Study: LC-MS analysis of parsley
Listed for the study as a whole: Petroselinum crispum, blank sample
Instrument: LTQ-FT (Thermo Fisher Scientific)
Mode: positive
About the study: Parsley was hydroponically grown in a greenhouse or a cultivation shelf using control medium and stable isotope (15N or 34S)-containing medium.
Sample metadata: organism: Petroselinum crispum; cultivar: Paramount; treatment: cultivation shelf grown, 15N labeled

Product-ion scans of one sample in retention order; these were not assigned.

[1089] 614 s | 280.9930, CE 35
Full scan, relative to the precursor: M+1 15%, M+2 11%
strong [above 25% of base peak]	265.1075
weak [below 25%]	183.0150 227.2279 237.0811 239.9415 249.0992 257.1660

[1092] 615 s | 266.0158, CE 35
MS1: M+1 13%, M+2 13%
strong [above 25% of base peak]	225.0046 242.8351
weak [below 25%]	131.0902 180.1604 222.0180 238.0614 247.2325

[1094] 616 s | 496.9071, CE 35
strong [above 25% of base peak]	451.0445
weak [below 25%]	422.9793 453.2527 467.8305

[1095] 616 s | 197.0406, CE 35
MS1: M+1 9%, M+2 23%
strong [above 25% of base peak]	119.0480 151.0081 153.0074 155.8972 169.0940 178.9138 184.8887
weak [below 25%]	104.8517 110.9979 123.1147 130.9570 137.9515 156.9926 167.0853 174.0502 182.9152

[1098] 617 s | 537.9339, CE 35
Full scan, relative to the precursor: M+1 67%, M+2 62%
strong [above 25% of base peak]	491.5202 492.1467 509.9313
weak [below 25%]	423.0790 424.0817 442.9341 465.2133 493.0005 510.9369 515.4804 524.8517

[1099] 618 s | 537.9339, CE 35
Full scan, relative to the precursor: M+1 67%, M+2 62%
strong [above 25% of base peak]	426.0005 494.1050 511.8577
weak [below 25%]	311.2272 370.2248 424.8853 427.1221 444.0082 468.2018 482.6570 483.5471 493.0189 495.3532 506.9469 518.2426 525.9828

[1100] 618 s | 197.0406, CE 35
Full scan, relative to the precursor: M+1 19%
strong [above 25% of base peak]	104.9641 151.0070 152.8441 155.8776 179.0135
weak [below 25%]	84.0422 118.8925 127.9513 128.9986 139.0044 149.0448 154.1740 183.1169 185.1506

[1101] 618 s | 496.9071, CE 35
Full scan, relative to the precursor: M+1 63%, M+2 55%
strong [above 25% of base peak]	451.0415
weak [below 25%]	468.0239 468.6718

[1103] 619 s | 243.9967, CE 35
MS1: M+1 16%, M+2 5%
strong [above 25% of base peak]	203.0018 225.9234
weak [below 25%]	180.9925 184.9514 197.0305 197.9834 199.0791 220.7612 222.9026

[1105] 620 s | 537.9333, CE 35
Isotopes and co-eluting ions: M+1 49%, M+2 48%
strong [above 25% of base peak]	492.0175
weak [below 25%]	226.9558 425.0475 469.4358 482.0582 510.0721 510.9420 520.4589

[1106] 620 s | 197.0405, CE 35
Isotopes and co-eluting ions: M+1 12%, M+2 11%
strong [above 25% of base peak]	104.9486 134.9907 150.9887 155.8807 175.9588 179.0724
weak [below 25%]	125.0380 139.0447 141.0723 143.0907 152.9946 161.1952 169.0687

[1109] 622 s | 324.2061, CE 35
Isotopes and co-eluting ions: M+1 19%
strong [above 25% of base peak]	268.1231
weak [below 25%]	212.0816

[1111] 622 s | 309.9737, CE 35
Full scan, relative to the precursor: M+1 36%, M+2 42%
strong [above 25% of base peak]	268.9094
weak [below 25%]	126.8714 264.0143 286.7240 291.0966 292.1214

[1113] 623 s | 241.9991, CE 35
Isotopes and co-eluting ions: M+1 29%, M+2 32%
strong [above 25% of base peak]	224.9480
weak [below 25%]	183.0532 183.9310 197.0308 199.0762 201.9649 215.1141

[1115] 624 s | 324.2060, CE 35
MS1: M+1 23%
strong [above 25% of base peak]	268.1143
weak [below 25%]	212.1609

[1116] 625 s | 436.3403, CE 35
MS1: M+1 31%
strong [above 25% of base peak]	391.1121
weak [below 25%]	343.8515 376.0992 395.0018 413.1244 415.7304 417.8603

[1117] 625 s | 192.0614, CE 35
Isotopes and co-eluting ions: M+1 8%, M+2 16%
strong [above 25% of base peak]	150.9447 164.0153 171.1516 174.0773
weak [below 25%]	106.9855 120.0973 136.0314 145.8464 147.9899 149.9992 156.0011 160.1159 168.8819 171.9949 179.9979 183.0482

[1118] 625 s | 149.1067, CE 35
strong [above 25% of base peak]	130.9404

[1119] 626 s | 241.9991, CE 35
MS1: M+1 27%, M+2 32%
strong [above 25% of base peak]	202.9561 223.1761 225.8724
weak [below 25%]	158.9039 168.9303 184.8717 197.0158 198.1031 198.9777 212.1328 220.8795 224.1241 229.2076 231.9965 235.1548

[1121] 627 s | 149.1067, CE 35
strong [above 25% of base peak]	130.9243
weak [below 25%]	84.9862

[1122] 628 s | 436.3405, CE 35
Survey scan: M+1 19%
strong [above 25% of base peak]	391.1161
weak [below 25%]	389.6608 399.6939 408.3987 413.2070 417.8778 424.8041 426.9241 428.5028

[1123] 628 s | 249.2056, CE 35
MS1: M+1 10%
strong [above 25% of base peak]	114.9830 173.0146 202.9536 231.0638
weak [below 25%]	101.0358 116.9644 123.0096 174.9173 188.9744 192.8048 205.0696 208.0889 219.1933 220.8156 225.8408 226.8959 228.9500 237.1732 237.9261 240.0148 246.8334

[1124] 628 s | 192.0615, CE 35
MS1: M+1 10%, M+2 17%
strong [above 25% of base peak]	150.8997 170.9382 179.8099
weak [below 25%]	118.9716 130.9908 133.9492 136.0554 149.9805 160.0661 163.9093 164.9461 171.9610 173.9098 177.0071 183.0304

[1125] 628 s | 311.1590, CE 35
strong [above 25% of base peak]	275.2165 293.1968
weak [below 25%]	149.0713 227.1672 300.0145

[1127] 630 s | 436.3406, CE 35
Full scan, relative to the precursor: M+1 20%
strong [above 25% of base peak]	391.0780
weak [below 25%]	312.1578 415.1855 415.7946

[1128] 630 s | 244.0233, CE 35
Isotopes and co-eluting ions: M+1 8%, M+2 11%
strong [above 25% of base peak]	202.8740
weak [below 25%]	86.0827 158.9911 173.0202 195.1746 197.1774 197.9689 199.0584 203.7599 226.0064 227.0894 231.7663 241.1974

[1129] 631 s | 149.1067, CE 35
strong [above 25% of base peak]	130.9472

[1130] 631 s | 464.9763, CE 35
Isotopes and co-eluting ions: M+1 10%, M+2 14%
strong [above 25% of base peak]	367.0124
weak [below 25%]	269.0850 419.2116 446.7419

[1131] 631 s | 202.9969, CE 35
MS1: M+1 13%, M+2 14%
strong [above 25% of base peak]	161.8740
weak [below 25%]	179.8578

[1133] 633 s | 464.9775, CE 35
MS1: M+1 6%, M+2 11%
strong [above 25% of base peak]	366.9750
weak [below 25%]	269.1096 440.0255

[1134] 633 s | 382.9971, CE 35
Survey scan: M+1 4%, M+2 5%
strong [above 25% of base peak]	284.9286
weak [below 25%]	149.0367

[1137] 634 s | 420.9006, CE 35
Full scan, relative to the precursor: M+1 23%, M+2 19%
strong [above 25% of base peak]	149.0629 379.8816 397.8708
weak [below 25%]	131.0764 323.0030 402.9704

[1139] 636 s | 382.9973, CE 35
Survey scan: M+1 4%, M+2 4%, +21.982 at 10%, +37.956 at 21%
strong [above 25% of base peak]	284.9908

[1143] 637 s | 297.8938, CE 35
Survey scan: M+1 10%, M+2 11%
strong [above 25% of base peak]	256.7992 281.2064 282.0996
weak [below 25%]	176.7852 212.8313 213.7971 217.9122 233.2269 249.8283 274.9680 279.3421 286.2769

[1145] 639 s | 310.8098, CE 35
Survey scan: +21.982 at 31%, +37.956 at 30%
strong [above 25% of base peak]	174.7999 212.7832
weak [below 25%]	293.0646

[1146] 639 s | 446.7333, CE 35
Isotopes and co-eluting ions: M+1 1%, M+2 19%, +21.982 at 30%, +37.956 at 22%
strong [above 25% of base peak]	310.8533 348.8474
weak [below 25%]	428.8975

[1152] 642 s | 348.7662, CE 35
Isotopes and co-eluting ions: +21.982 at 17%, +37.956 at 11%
strong [above 25% of base peak]	212.7635
weak [below 25%]	264.8766 280.7848

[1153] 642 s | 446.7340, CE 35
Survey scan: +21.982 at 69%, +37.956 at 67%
strong [above 25% of base peak]	310.8041 348.8448
weak [below 25%]	428.9315

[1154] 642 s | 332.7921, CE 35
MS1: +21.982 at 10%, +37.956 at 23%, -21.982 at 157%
strong [above 25% of base peak]	196.8175 212.7824
weak [below 25%]	264.8782

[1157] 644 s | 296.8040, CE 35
strong [above 25% of base peak]	212.8282

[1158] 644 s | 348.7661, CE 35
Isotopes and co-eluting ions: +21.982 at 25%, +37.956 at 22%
strong [above 25% of base peak]	212.7814
weak [below 25%]	264.7844 280.8785

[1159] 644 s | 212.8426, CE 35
strong [above 25% of base peak]	124.8810 127.0246 128.9895 173.1856 194.9525 204.1379

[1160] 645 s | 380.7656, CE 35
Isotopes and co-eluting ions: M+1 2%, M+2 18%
strong [above 25% of base peak]	296.7648
weak [below 25%]	334.6994

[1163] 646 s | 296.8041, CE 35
strong [above 25% of base peak]	212.7982

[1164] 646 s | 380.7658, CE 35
strong [above 25% of base peak]	296.7477

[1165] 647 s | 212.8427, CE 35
strong [above 25% of base peak]	169.0283 171.1795 185.1803

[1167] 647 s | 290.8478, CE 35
strong [above 25% of base peak]	206.8082
weak [below 25%]	122.9058

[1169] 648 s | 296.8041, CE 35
strong [above 25% of base peak]	212.8028

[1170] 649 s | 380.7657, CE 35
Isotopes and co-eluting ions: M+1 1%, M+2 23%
strong [above 25% of base peak]	296.8201

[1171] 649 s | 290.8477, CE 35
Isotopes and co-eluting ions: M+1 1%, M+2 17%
strong [above 25% of base peak]	206.7891
weak [below 25%]	122.7916

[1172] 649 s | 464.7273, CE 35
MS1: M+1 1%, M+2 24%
strong [above 25% of base peak]	380.8055
